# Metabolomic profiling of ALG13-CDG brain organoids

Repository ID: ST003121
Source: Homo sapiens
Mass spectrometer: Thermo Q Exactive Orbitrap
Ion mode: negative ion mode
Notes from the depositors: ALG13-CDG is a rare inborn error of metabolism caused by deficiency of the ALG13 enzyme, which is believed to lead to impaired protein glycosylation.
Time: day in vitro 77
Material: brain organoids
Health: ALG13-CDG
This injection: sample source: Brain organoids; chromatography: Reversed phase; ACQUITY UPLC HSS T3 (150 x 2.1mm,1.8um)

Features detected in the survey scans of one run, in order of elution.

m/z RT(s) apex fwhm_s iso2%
112.986 793 8.8e6 5 -
254.065 794 9.5e5 10 -
112.986 795 1.4e7 2 -
212.075 796 1.3e7 112 -
145.992 798 9.2e6 7 5
73.030 798 5.8e6 14 -
99.009 798 4.2e6 15 -
199.023 798 3.5e6 14 -
178.018 798 2.3e6 13 -
139.001 798 1.2e6 14 -
221.004 798 8.7e5 13 -
275.088 798 8.4e5 22 -
250.039 799 3.2e6 10 4
257.028 799 1.2e6 10 -
119.035 799 4.9e6 13 -
261.073 800 3.0e6 19 -
147.030 800 2.3e6 13 -
212.911 801 5.3e6 4 -
212.075 801 1.2e7 5 -
141.017 802 1.8e7 3 -
200.039 802 9.2e5 11 -
231.012 803 1.6e6 10 -
252.994 803 9.2e5 10 -
213.911 803 6.9e5 13 -
116.929 804 1.4e7 5 -
212.911 804 6.7e6 9 -
226.979 804 5.5e6 9 -
117.056 804 5.4e6 14 -
174.986 804 1.6e6 15 -
252.088 804 1.1e6 12 -
216.945 804 9.1e5 14 -
248.960 804 5.9e5 9 -
194.989 804 1.9e6 14 -
633.127 804 8.8e5 13 -
611.146 805 6.6e6 13 8
229.047 805 7.3e5 13 -
188.057 806 7.1e5 13 -
130.944 807 8.6e6 7 -
247.057 807 3.2e6 17 -
305.068 807 1.1e6 12 -
212.075 807 1.2e7 3 -
133.014 807 5.1e6 24 -
318.094 807 8.0e5 17 -
116.929 808 1.6e7 3 -
116.929 810 1.4e7 3 -
87.047 810 6.9e5 12 -
130.944 810 9.6e6 3 -
133.014 810 6.7e6 3 -
215.092 810 7.5e5 19 -
338.066 811 1.2e6 10 -
116.929 813 1.6e7 3 -
133.014 813 1.1e7 3 -
115.040 813 8.5e6 8 -
319.114 813 5.8e5 13 -
115.040 815 9.9e6 2 -
304.060 815 8.4e5 13 -
258.207 815 5.6e5 60 -
212.075 815 1.3e7 10 -
130.944 815 9.8e6 7 -
210.029 816 4.8e6 14 -
78.959 816 1.5e6 24 -
175.036 817 5.8e6 4 -
232.010 817 9.5e5 14 -
132.030 818 3.7e6 12 -
87.047 818 5.8e5 15 -
236.023 819 1.9e6 12 -
113.022 819 1.2e6 103 -
190.054 820 1.6e7 10 5
116.929 822 1.8e7 13 -
147.030 822 1.6e7 6 -
130.944 822 1.0e7 32 -
115.040 823 1.8e7 3 -
188.093 823 7.0e5 24 -
99.007 823 6.0e5 93 -
212.075 823 1.4e7 14 -
115.004 823 3.7e6 5 -
145.087 823 3.1e6 30 -
127.077 823 1.6e6 41 -
228.197 824 6.0e5 54 -
161.046 825 1.6e7 3 -
131.035 826 5.4e6 13 -
71.014 826 6.0e5 8 -
115.004 829 1.7e7 5 -
145.051 829 2.4e6 8 -
262.039 829 8.6e5 16 -
71.014 829 8.3e5 2 -
129.020 830 1.1e7 7 -
71.014 831 8.8e5 2 -
215.017 831 2.3e6 13 -
289.017 831 6.6e5 10 -
236.999 831 6.0e5 13 -
119.035 832 5.1e6 27 -
163.050 832 2.4e6 11 -
129.020 833 1.5e7 2 -
99.045 833 7.0e6 13 -
243.048 833 3.6e6 11 -
323.098 833 2.1e6 8 -
183.028 833 1.3e6 12 -
295.067 833 7.2e5 10 -
147.027 833 6.8e5 3 -
613.141 833 7.7e6 9 -
145.051 833 1.6e6 3 -
129.020 834 1.7e7 4 -
317.048 834 9.9e5 9 -
229.033 834 1.1e6 13 -
85.030 834 8.5e5 40 -
169.012 835 2.1e6 17 -
130.051 835 1.0e6 3 -
130.023 836 1.1e6 14 -
71.014 836 1.1e6 6 -
271.043 836 6.2e5 14 -
112.986 837 1.6e6 43 -
212.075 837 1.2e7 3 -
129.020 838 1.8e7 7 -
163.025 838 8.8e5 25 -
232.939 838 2.6e6 19 -
197.043 838 2.0e6 26 -
130.051 839 8.3e6 3 -
71.014 839 9.0e5 6 -
604.071 839 3.1e6 9 -
260.971 839 2.6e6 14 -
587.030 839 7.8e5 11 -
212.075 840 1.3e7 10 -
176.045 840 3.4e6 3 -
175.038 840 1.0e6 3 -
273.966 841 6.2e6 3 -
327.065 841 5.8e5 13 -
147.033 841 5.8e5 8 -
565.049 841 1.2e7 11 4
156.030 841 1.7e6 3 -
112.041 841 1.7e6 3 -
88.041 842 2.8e6 3 -
246.955 842 1.5e6 14 -
121.030 843 2.5e6 4 -
132.030 843 1.1e6 12 -
273.966 844 1.1e7 3 -
119.035 844 5.3e6 18 -
256.044 844 3.6e6 15 -
88.041 844 3.2e6 6 -
112.041 844 2.3e6 3 -
196.023 844 1.4e6 15 -
274.966 844 1.1e6 14 -
134.018 844 5.9e6 2 -
114.020 844 5.0e6 14 -
145.014 844 4.5e6 7 -
371.070 844 1.3e6 11 -
349.088 844 9.8e5 7 -
174.037 845 5.5e6 10 -
174.037 845 5.4e6 11 -
156.030 845 2.6e6 12 -
312.070 845 8.7e5 14 -
271.971 845 7.1e5 13 -
115.004 845 1.1e7 11 -
134.018 846 4.9e6 4 -
174.045 846 4.1e6 9 -
134.895 846 6.0e5 56 -
218.140 846 4.6e6 15 -
188.052 846 7.5e5 3 -
147.020 846 6.4e5 4 -
174.045 847 4.0e6 11 -
145.051 847 1.6e6 4 -
174.064 847 8.2e5 11 -
149.024 848 9.1e5 17 -
188.051 848 7.8e5 6 -
174.046 848 1.5e6 12 -
144.067 849 3.3e6 15 -
628.057 849 1.2e6 18 -
189.060 849 1.1e7 10 -
128.035 849 4.6e6 15 -
195.008 849 3.2e6 14 5
287.981 849 3.0e6 15 -
155.002 849 2.9e6 4 -
88.041 849 2.7e6 6 -
87.046 849 9.9e5 3 -
170.046 850 1.9e6 8 -
174.047 850 7.2e5 13 -
145.014 850 1.6e7 5 -
141.017 851 1.1e7 5 -
174.048 851 6.0e5 12 -
152.986 852 6.8e6 11 4
116.929 853 1.1e7 10 -
176.039 853 7.8e6 14 5
115.921 854 1.8e7 6 -
98.061 854 9.8e5 15 -
202.109 854 9.8e6 7 -
170.046 854 1.8e6 3 -
210.038 854 1.6e6 15 -
188.061 854 7.5e5 4 -
146.046 854 6.1e5 20 -
197.043 856 2.3e6 20 -
141.017 856 1.5e7 5 -
270.059 857 9.2e5 15 -
102.056 857 5.6e5 15 -
202.109 857 1.2e7 3 -
190.018 857 1.2e7 5 5
244.939 857 3.9e6 6 -
238.072 857 2.1e6 11 -
202.072 857 2.0e6 15 -
136.077 857 6.1e5 177 -
206.046 858 6.0e6 12 -
170.046 858 1.4e6 3 -
212.075 858 1.3e7 9 -
254.103 858 6.9e5 18 -
100.041 859 1.1e6 13 -
161.046 860 5.4e6 12 -
119.035 860 4.8e6 9 -
149.009 860 1.3e6 20 -
147.019 860 1.0e6 16 -
118.999 862 1.2e6 29 -
146.018 862 5.3e6 16 -
200.950 862 1.5e6 17 -
313.017 862 9.3e5 11 -
141.017 863 1.8e7 3 -
116.929 863 1.5e7 9 -
166.996 863 6.1e6 15 -
218.067 863 3.9e6 12 -
227.017 863 9.0e5 15 -
141.017 864 1.8e7 2 -
248.999 865 5.7e5 15 -
168.981 866 9.7e6 14 4
116.929 868 1.6e7 2 -
119.035 868 5.1e6 24 -
220.065 868 1.6e6 12 -
143.035 868 1.1e6 17 -
156.997 868 7.0e6 4 -
121.030 868 3.3e6 60 -
94.981 868 2.5e6 27 -
588.076 869 1.3e6 12 -
138.971 869 1.5e6 16 -
393.072 870 4.2e6 10 5
116.929 871 1.4e7 2 -
243.051 872 6.5e5 15 -
210.008 873 9.6e6 16 4
197.007 873 1.1e6 12 -
115.004 873 1.3e7 13 1
130.051 873 9.4e6 3 -
130.944 873 9.2e6 22 -
172.958 873 1.5e6 24 -
232.028 874 1.2e6 13 -
173.009 875 1.0e6 27 -
71.014 875 7.7e5 16 -
130.051 875 1.7e7 2 -
159.030 875 3.3e6 17 -
116.929 876 1.6e7 10 -
96.960 876 8.8e6 5 -
122.025 876 2.9e6 554 -
215.995 877 2.2e6 8 -
130.051 878 1.9e7 5 1
88.041 878 2.1e6 13 -
201.077 879 5.8e5 20 -
293.938 879 7.6e6 10 3
294.938 879 8.7e5 9 -
131.071 880 2.0e6 33 -
190.036 880 1.1e6 13 -
188.093 882 5.0e6 13 -
187.061 883 5.9e5 47 -
291.980 883 4.1e6 9 10
177.041 883 1.2e6 17 -
98.956 884 4.5e6 13 -
259.839 884 2.6e6 8 -
196.885 884 2.4e6 14 -
178.963 884 1.0e6 17 -
97.960 884 7.6e5 13 -
182.997 884 5.8e5 14 -
194.928 885 1.8e7 10 -
116.929 885 1.5e7 5 -
216.909 885 3.4e6 13 -
98.964 885 8.7e5 13 -
196.923 886 1.6e6 10 -
133.014 887 1.7e7 5 -
212.075 887 1.3e7 33 -
96.962 888 7.5e5 9 -
218.067 888 1.8e6 14 -
141.056 888 1.6e6 27 -
118.942 888 6.0e5 19 -
115.921 889 1.8e7 3 -
128.035 890 2.4e6 17 -
204.051 891 5.2e6 14 -
172.025 891 2.9e6 14 -
282.953 893 8.1e6 10 4
153.056 893 7.8e6 13 -
109.066 893 1.2e6 21 -
214.181 893 4.8e6 64 -
558.066 893 4.2e6 13 -
113.061 893 1.5e6 24 -
656.032 893 8.6e5 10 -
141.017 894 1.5e7 7 -
153.056 894 7.7e6 3 -
205.035 894 2.6e6 21 -
88.988 895 7.2e6 27 -
119.035 895 5.7e6 24 -
116.983 895 2.0e6 23 -
266.958 895 1.5e6 8 -
156.067 895 1.2e6 32 -
275.017 895 6.4e5 18 -
189.077 895 5.9e5 43 -
168.991 895 6.8e6 4 -
133.014 896 1.7e7 9 -
155.072 896 5.9e6 20 -
153.056 898 6.2e6 10 -
78.959 898 1.3e6 41 -
268.916 898 1.3e6 11 -
284.911 898 2.3e6 14 -
370.978 899 7.2e5 12 -
333.091 899 6.3e5 13 -
280.159 900 2.3e6 32 4
171.066 900 1.3e6 36 -
206.968 901 1.3e6 19 -
147.030 902 3.1e6 16 -
155.072 902 8.2e6 15 -
173.082 902 7.3e6 33 -
127.077 902 5.1e6 106 -
111.082 902 4.9e6 31 -
158.119 902 4.2e6 133 -
402.995 902 3.4e6 18 3
200.129 902 1.2e6 60 -
159.066 902 1.2e6 53 -
138.980 903 7.4e5 28 -
133.014 904 1.7e7 6 -
155.002 904 5.1e6 56 -
156.075 904 6.7e5 38 -
129.092 905 8.6e5 29 -
115.040 907 7.6e6 74 -
442.017 907 5.7e5 22 -
130.944 908 9.9e6 35 -
133.014 908 1.5e7 7 -
147.030 908 2.9e6 15 -
158.893 908 6.0e5 100 -
175.098 911 5.2e6 12 -
194.997 911 1.7e6 12 -
97.030 911 6.1e5 17 -
185.009 912 4.3e6 16 -
127.001 912 1.5e6 57 -
99.007 913 6.3e5 47 -
113.022 915 1.4e6 49 -
119.035 916 4.7e6 16 -
108.996 916 1.3e6 46 -
223.020 917 1.4e6 48 -
172.958 917 1.7e6 43 -
161.082 917 7.8e5 33 -
133.014 918 1.3e7 2 -
147.030 918 2.8e6 33 -
169.012 918 7.4e5 46 -
175.098 919 7.4e6 17 -
155.002 919 5.6e6 35 4
130.944 919 1.1e7 13 -
145.087 920 1.3e7 9 -
133.014 920 1.4e7 9 -
208.134 922 2.6e6 97 -
165.019 924 1.1e6 15 -
119.035 927 4.5e6 3 -
143.035 928 5.3e6 6 -
178.973 928 7.6e5 47 -
116.921 929 2.9e6 90 -
145.087 929 1.7e7 4 -
103.040 930 4.5e6 3 -
145.087 931 1.9e7 12 1
133.014 931 1.0e7 5 -
143.035 931 8.8e6 3 -
145.087 933 1.8e7 3 1
210.150 934 7.3e5 61 -
130.944 935 1.1e7 15 -
116.929 937 1.8e7 3 -
212.075 937 1.4e7 45 -
170.119 937 2.4e6 111 -
112.937 937 9.1e5 19 -
143.035 938 1.5e7 9 -
173.009 938 7.5e6 17 -
129.019 938 2.7e6 18 -
158.082 938 1.1e6 48 -
141.017 940 1.8e7 3 -
133.014 940 9.8e6 3 -
200.093 940 4.0e6 19 -
119.035 941 4.9e6 19 -
99.045 941 3.7e6 24 -
144.038 941 1.1e6 17 -
114.934 941 8.5e5 12 -
141.017 941 1.8e7 3 -
143.035 943 1.3e7 5 -
186.114 943 1.4e6 29 -
133.014 944 9.3e6 4 -
664.118 944 1.7e6 10 7
427.026 946 2.2e6 19 -
448.004 946 1.0e6 20 -
141.017 947 1.5e7 8 -
155.072 949 6.6e6 26 -
78.959 949 1.1e6 23 -
174.023 950 6.5e6 13 4
166.975 950 2.5e6 15 -
266.900 950 1.4e6 12 -
206.049 950 1.2e6 11 -
440.133 950 9.6e5 15 -
142.051 950 7.0e6 4 -
298.069 951 6.5e5 16 -
338.988 951 1.8e7 19 -
219.563 951 9.3e5 13 -
142.051 952 1.3e7 3 -
121.030 952 8.6e6 5 -
378.097 952 9.4e5 13 -
141.017 953 1.4e7 6 -
